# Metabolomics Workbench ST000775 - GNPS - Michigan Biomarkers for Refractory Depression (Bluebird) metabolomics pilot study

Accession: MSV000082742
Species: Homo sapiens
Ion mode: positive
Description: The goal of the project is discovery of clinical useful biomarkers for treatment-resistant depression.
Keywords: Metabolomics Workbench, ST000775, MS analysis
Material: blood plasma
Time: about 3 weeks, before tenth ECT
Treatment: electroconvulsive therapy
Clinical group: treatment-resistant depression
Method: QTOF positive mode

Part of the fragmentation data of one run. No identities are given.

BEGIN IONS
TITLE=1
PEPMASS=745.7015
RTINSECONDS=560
70.0677 2
88.0775 24
184.0749 1
195.0418 1
604.5269 1
679.6108 1
680.5989 2
685.3952 1
685.6207 1
727.5922 1
727.6321 1
741.5862 1
741.6151 1
745.7012 100
END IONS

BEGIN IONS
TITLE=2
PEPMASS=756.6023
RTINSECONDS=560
100.1127 1
184.0737 2
336.1756 1
337.2407 23
355.2583 3
397.3013 1
416.3090 1
525.4660 1
551.4945 1
636.5193 1
696.5783 36
714.5896 1
756.6028 100
END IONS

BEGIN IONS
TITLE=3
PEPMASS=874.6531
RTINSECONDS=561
184.0741 2
195.0363 4
217.0180 51
575.4970 5
577.5037 4
589.4947 2
601.5133 4
680.6179 100
857.7354 4
874.6498 88
END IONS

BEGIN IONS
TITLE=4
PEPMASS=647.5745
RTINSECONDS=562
217.0185 1
259.0651 1
279.1884 1
279.2316 5
291.1147 1
347.1796 1
359.2946 2
367.3350 3
369.3507 17
371.2969 2
441.2933 1
453.1118 1
453.3362 1
647.5707 100
END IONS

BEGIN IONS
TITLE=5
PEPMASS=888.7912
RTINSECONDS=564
279.2326 5
573.4857 4
575.5028 97
577.5170 6
589.4816 78
591.4975 94
593.4830 7
595.4722 6
601.5169 44
603.5338 8
615.4971 100
617.5088 15
853.7238 8
871.7338 58
END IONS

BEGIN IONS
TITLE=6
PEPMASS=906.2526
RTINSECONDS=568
59.0632 6
221.0832 4
281.0520 4
295.1098 2
341.0135 3
341.0270 2
355.0692 12
415.0413 2
429.0942 17
577.5090 2
889.2287 2
889.6720 2
893.7160 14
906.2576 100
END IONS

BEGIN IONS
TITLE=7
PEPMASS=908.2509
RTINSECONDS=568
221.0873 4
281.0544 3
337.2718 3
355.0657 5
357.0741 5
429.0948 4
430.0902 5
431.0834 4
597.4861 21
599.4968 11
623.5071 3
823.6603 3
891.7006 11
908.2529 100
END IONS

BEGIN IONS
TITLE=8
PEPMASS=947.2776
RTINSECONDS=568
59.0633 4
83.0855 1
100.1143 3
195.0329 1
253.0864 4
559.0948 1
589.4684 1
783.5792 1
862.5822 1
887.5493 2
887.6082 1
887.6902 1
903.5370 1
947.2792 100
END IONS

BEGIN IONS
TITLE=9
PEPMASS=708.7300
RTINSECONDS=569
59.0627 8
147.1174 4
277.2221 5
295.2259 6
367.3392 7
369.3488 67
435.3793 4
593.5323 5
673.5602 5
673.5895 12
673.6166 12
690.6736 5
691.6012 11
708.7258 100
END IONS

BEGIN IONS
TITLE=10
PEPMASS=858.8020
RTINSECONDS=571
195.0356 34
313.2714 7
547.4690 98
549.4865 100
571.4685 7
573.4836 13
575.5012 92
585.4567 6
599.4979 55
601.5165 32
603.5331 11
627.5305 13
823.6785 9
841.6887 49
END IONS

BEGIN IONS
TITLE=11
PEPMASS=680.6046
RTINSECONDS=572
147.1163 2
161.1328 2
277.2151 9
295.2267 28
369.3514 100
495.2669 5
551.3268 9
607.3889 9
662.6835 2
663.4464 32
663.5687 41
END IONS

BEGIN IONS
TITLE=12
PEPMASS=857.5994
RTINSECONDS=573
59.0630 37
184.0754 8
195.0367 100
565.4750 12
663.5519 12
663.5955 6
762.5139 16
774.5396 34
792.5289 11
792.5533 13
797.4528 16
797.5698 11
840.6656 23
854.9579 9
END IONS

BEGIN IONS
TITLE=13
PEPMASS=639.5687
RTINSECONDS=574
195.0363 17
338.3044 6
339.2865 6
339.3294 4
340.2834 9
369.3506 81
383.3323 100
581.3382 10
604.5151 5
604.5366 21
621.3718 16
622.3089 22
622.5992 5
622.6301 4
END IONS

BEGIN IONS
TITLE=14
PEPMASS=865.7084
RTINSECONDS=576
520.4431 9
544.4440 13
546.4575 10
551.5014 13
552.5014 29
565.4814 45
566.4848 78
570.4578 10
577.5171 30
578.5206 64
591.4977 49
592.4999 100
598.4912 12
848.7272 42
END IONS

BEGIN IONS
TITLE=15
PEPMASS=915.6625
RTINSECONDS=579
195.0354 100
576.4932 11
577.5142 23
578.5229 39
596.4665 15
602.5139 8
603.5211 9
604.5388 28
614.4932 15
615.4983 21
616.4998 46
642.5051 22
880.7477 9
898.7495 73
END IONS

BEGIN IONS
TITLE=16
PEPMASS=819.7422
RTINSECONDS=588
521.4529 52
522.4539 93
523.4616 100
524.4642 72
545.4513 49
546.4528 44
547.4619 28
548.4680 26
573.4792 36
574.4842 39
575.4951 34
576.4978 34
602.5151 23
802.6874 76
END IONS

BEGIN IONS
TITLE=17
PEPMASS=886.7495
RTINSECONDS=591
88.0774 1
313.2735 2
573.4858 2
575.5007 51
577.5160 53
587.4647 1
599.4982 4
601.5116 2
603.5283 3
613.4772 4
627.5298 3
851.6993 3
869.7176 21
886.7429 100
END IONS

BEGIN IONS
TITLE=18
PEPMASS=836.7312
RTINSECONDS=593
88.0776 5
523.4718 3
549.4858 15
551.5012 13
563.4677 5
577.5180 100
579.5278 2
605.5482 12
819.7018 6
836.7283 90
END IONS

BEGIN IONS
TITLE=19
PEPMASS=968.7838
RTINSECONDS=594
203.1789 4
269.2278 4
287.2370 5
337.2761 18
621.4902 10
623.5007 100
645.4817 4
647.5020 88
649.5181 17
671.4998 21
673.5162 5
933.7320 5
951.7392 30
965.6720 4
END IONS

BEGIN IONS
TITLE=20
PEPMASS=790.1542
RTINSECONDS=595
184.0746 25
491.4040 22
492.5087 8
493.4326 11
517.4240 24
519.4384 8
523.4666 20
545.4598 15
547.4686 9
549.4920 12
551.5022 100
577.5302 8
605.5536 13
772.7560 25
END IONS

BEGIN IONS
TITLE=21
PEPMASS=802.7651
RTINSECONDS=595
184.0745 9
493.4215 19
495.4400 22
519.4359 24
520.5093 60
521.4557 21
547.4697 18
549.4882 20
564.5322 11
575.4991 32
577.5190 13
784.5854 17
785.7592 8
802.7560 100
END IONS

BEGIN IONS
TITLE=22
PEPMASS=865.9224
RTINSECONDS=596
550.4931 17
552.4999 30
577.5143 28
578.5149 100
579.5284 39
580.5250 36
592.4888 18
604.5409 17
605.5441 40
606.5447 48
797.6761 20
830.7072 16
848.7247 20
848.7751 19
END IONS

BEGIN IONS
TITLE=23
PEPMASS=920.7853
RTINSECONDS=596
573.4866 19
574.4895 43
575.4931 32
597.4839 30
598.4888 80
599.4900 100
600.5060 35
601.5043 43
621.5366 18
623.4918 35
624.5049 29
625.5091 44
647.5596 17
903.7325 91
END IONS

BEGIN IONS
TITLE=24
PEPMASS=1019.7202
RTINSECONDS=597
116.9696 5
195.0369 83
824.6736 13
825.6782 60
873.6882 2
923.6961 5
1019.7157 100
END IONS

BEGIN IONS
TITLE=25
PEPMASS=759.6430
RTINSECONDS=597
125.0024 1
184.0731 30
185.0768 5
341.0226 1
371.0587 2
372.0532 1
481.4117 2
503.3973 1
565.0789 2
757.1180 2
757.2223 1
759.6403 100
END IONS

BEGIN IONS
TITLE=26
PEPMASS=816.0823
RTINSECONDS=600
184.0734 100
495.4454 21
516.5051 48
516.5294 17
518.5303 46
519.4556 17
549.4763 18
551.4948 27
577.4948 18
577.5250 28
604.0273 23
622.0434 18
798.7513 30
799.6882 20
END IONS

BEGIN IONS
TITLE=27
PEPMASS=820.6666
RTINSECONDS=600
521.4524 48
522.4600 68
523.4652 86
524.4755 68
525.4786 63
546.4601 79
547.4643 100
548.4746 39
549.4794 46
574.4911 52
575.4962 76
576.5060 38
577.5094 50
803.7006 48
END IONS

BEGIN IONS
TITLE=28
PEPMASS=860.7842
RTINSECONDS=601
59.0640 100
60.0670 5
249.1873 5
549.4844 7
561.4586 4
577.5215 9
587.4694 8
842.8148 3
843.7026 74
857.9905 6
END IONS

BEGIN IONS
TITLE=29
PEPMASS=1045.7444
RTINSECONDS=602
116.9700 3
195.0368 74
850.6896 23
851.6957 98
887.7105 3
899.7166 2
1045.7296 100
END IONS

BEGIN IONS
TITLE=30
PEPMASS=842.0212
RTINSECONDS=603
184.0749 74
313.2745 100
495.4294 65
521.4448 97
554.5135 58
575.4859 56
577.5381 49
603.5288 50
742.0150 72
743.0057 80
811.6720 81
824.7080 67
824.7738 50
825.6799 59
END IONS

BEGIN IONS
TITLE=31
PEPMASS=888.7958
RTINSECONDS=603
313.2742 3
575.4993 4
577.5165 100
579.5345 2
589.4810 3
601.5170 2
615.4941 5
871.7299 23
END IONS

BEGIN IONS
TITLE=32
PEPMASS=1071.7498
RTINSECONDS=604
116.9677 5
195.0362 95
875.7062 2
876.7056 9
877.7094 52
1071.7450 100
END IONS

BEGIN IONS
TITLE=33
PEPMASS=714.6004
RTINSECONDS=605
161.1331 3
229.1976 2
257.2255 2
367.3346 16
369.3518 100
385.3416 11
714.5912 40
END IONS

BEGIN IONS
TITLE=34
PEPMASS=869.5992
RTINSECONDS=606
311.2388 7
523.4672 76
524.4733 100
547.4697 9
548.4769 12
550.4880 7
573.4908 8
575.4952 7
595.4700 17
596.4733 35
602.5208 8
623.5000 12
624.5086 31
852.7183 37
END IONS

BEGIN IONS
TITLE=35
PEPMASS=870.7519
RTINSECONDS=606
243.2113 14
261.2214 22
313.2735 14
337.2734 13
571.4673 40
573.4816 62
575.4970 100
577.5124 21
597.4812 71
599.4966 45
601.5137 10
835.7112 21
853.7187 70
870.7432 56
END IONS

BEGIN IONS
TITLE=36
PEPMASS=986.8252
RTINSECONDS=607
59.0643 11
116.1068 6
195.0373 5
575.4816 5
601.5294 6
901.6504 5
901.7244 100
904.7006 5
904.7319 5
926.6868 77
927.6324 12
927.6547 4
927.6852 10
951.8513 4
END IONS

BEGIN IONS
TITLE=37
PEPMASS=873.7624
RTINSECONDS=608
550.4883 8
551.4938 11
552.4974 7
574.4860 10
575.4971 13
576.5046 19
577.5102 18
578.5153 17
579.5228 8
598.4905 7
599.4961 15
600.4992 17
856.7375 26
873.7606 100
END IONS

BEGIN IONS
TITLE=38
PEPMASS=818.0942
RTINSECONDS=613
184.0708 18
185.0707 10
518.5250 100
520.5249 18
521.4489 14
523.4802 11
545.4385 26
545.4672 19
547.4738 20
551.4997 23
573.4920 18
577.5360 14
759.5745 9
800.7761 25
END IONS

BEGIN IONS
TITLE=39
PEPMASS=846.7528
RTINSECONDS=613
263.2370 14
313.2734 7
547.4665 75
549.4818 89
551.5052 10
573.4816 100
575.4965 81
577.5131 18
601.5126 66
603.5295 19
811.7105 11
829.7195 45
844.0388 8
846.7435 45
END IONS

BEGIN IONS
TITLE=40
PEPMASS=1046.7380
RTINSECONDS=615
217.0178 2
851.7014 11
852.7090 100
1046.7424 26
END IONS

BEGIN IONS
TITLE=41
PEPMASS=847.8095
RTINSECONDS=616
547.4707 30
548.4734 48
549.4847 58
550.4874 79
551.5002 52
552.5039 71
573.4845 74
574.4875 100
575.5005 48
576.5025 73
578.5200 25
601.5177 17
602.5208 38
830.7278 42
END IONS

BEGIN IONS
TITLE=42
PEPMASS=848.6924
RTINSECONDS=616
548.4741 22
549.4818 39
550.4907 52
551.4952 67
552.5053 52
553.5079 48
573.4861 26
574.4895 80
575.4933 100
576.5052 40
577.5085 48
602.5213 14
603.5244 18
831.7326 33
END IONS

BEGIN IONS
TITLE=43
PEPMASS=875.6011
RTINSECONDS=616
574.4886 21
575.4950 50
576.5024 78
577.5081 100
578.5120 83
579.5226 29
580.5256 21
599.4974 12
600.5038 38
601.5087 79
602.5128 67
603.5245 21
604.5249 17
858.7496 64
END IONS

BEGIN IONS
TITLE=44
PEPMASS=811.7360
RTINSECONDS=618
184.0734 9
496.4395 4
525.4893 4
535.4769 5
536.4722 7
537.4848 12
538.4859 15
540.4956 4
552.5020 7
553.5168 4
554.5148 6
565.5132 5
566.5229 7
811.7413 100
END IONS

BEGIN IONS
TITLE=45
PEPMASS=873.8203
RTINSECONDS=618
261.2226 24
313.2748 16
573.4850 57
574.4878 77
575.4991 67
576.5018 82
577.5151 77
578.5182 93
599.4995 75
600.5029 100
601.5190 19
602.5186 37
838.7329 28
856.7406 85
END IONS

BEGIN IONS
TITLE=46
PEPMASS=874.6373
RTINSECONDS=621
551.4999 18
552.5058 27
553.5088 25
573.4847 18
574.4896 48
575.4950 64
576.5051 30
577.5135 68
578.5206 100
579.5240 97
599.5012 23
600.5049 74
601.5098 91
857.7484 61
END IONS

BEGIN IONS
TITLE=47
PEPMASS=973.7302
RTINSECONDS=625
117.1037 13
195.0367 100
549.4850 23
576.4860 15
577.5093 18
603.5390 35
627.5267 20
853.7338 17
879.7314 19
891.7554 15
913.7288 75
931.7411 15
956.7006 20
973.7365 78
END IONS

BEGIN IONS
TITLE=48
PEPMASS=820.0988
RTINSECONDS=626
175.1445 10
369.3453 72
369.3738 11
520.4698 21
521.4366 44
521.4653 21
523.4677 29
537.4706 13
547.4673 100
549.4805 47
549.5031 24
563.4871 33
575.4835 22
577.5184 13
END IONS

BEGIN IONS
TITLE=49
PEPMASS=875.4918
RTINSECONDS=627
263.2371 9
265.2528 6
575.4984 100
576.5018 81
577.5135 88
578.5166 72
601.5137 95
602.5177 84
603.5330 25
604.5336 34
840.7475 7
857.7559 6
858.7579 38
872.9776 6
END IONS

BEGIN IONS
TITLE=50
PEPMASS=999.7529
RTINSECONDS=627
100.1120 25
195.0355 100
575.4993 6
577.5241 8
601.5105 7
853.7352 6
854.7299 6
879.7285 7
894.8605 10
930.7714 14
939.7057 9
939.7437 22
996.2287 6
999.7547 80
END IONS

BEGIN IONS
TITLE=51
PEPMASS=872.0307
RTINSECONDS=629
537.4841 29
549.4849 33
550.4896 45
551.4963 35
572.5743 31
573.4982 36
574.4881 83
574.5836 41
575.4984 100
576.5089 74
598.4871 45
599.4937 57
600.5020 30
854.7243 43
END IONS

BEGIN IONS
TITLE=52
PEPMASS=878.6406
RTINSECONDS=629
575.5046 6
576.5051 27
577.5085 69
578.5149 100
579.5215 98
580.5266 76
581.5297 45
602.5217 21
603.5229 62
604.5272 89
605.5312 61
606.5441 7
607.5502 6
861.7675 23
END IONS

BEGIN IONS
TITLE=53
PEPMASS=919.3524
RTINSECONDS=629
612.8868 8
613.8894 73
614.8924 100
615.8988 11
919.3484 86
END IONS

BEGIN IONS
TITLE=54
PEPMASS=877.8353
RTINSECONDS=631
575.4984 21
576.5048 49
577.5096 91
578.5157 100
579.5244 85
580.5274 68
581.5388 9
601.5119 13
602.5208 45
603.5249 90
604.5283 83
605.5399 11
606.5390 10
860.7637 30
END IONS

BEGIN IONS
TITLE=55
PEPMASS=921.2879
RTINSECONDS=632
577.5179 2
611.8787 15
612.8848 14
613.8931 18
614.8904 57
615.8983 100
616.8964 83
617.8903 3
617.9145 3
END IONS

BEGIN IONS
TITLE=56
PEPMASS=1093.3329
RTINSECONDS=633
195.0347 100
196.0395 11
237.0818 20
603.5244 10
824.7582 13
905.7549 10
997.7558 15
997.8249 10
1027.8491 20
1028.8824 12
1057.9044 6
1058.8868 6
1076.0029 6
1093.3176 69
END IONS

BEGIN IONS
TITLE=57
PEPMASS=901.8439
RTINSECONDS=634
577.5170 55
578.5201 78
599.5020 34
600.5051 57
601.5161 71
602.5184 100
603.5328 56
604.5352 83
605.5496 29
606.5505 50
627.5325 33
628.5364 65
866.7639 19
884.7734 74
END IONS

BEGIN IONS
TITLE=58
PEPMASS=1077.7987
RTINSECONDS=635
116.9682 5
195.0370 90
882.7534 5
883.7610 28
1077.7947 100
END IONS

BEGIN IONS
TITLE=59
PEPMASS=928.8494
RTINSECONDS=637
577.5167 16
578.5220 35
579.5229 28
604.5332 41
605.5395 68
606.5493 80
607.5548 66
626.5201 23
627.5254 46
628.5344 54
629.5377 63
654.5512 28
655.5558 40
911.7894 100
END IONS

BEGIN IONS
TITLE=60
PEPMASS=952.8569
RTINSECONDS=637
315.2680 7
339.2895 6
577.5163 23
603.5325 69
605.5464 18
625.5118 4
629.5486 5
631.5651 5
651.5261 35
653.5455 100
655.5659 19
679.5651 22
917.7822 5
935.8016 80
END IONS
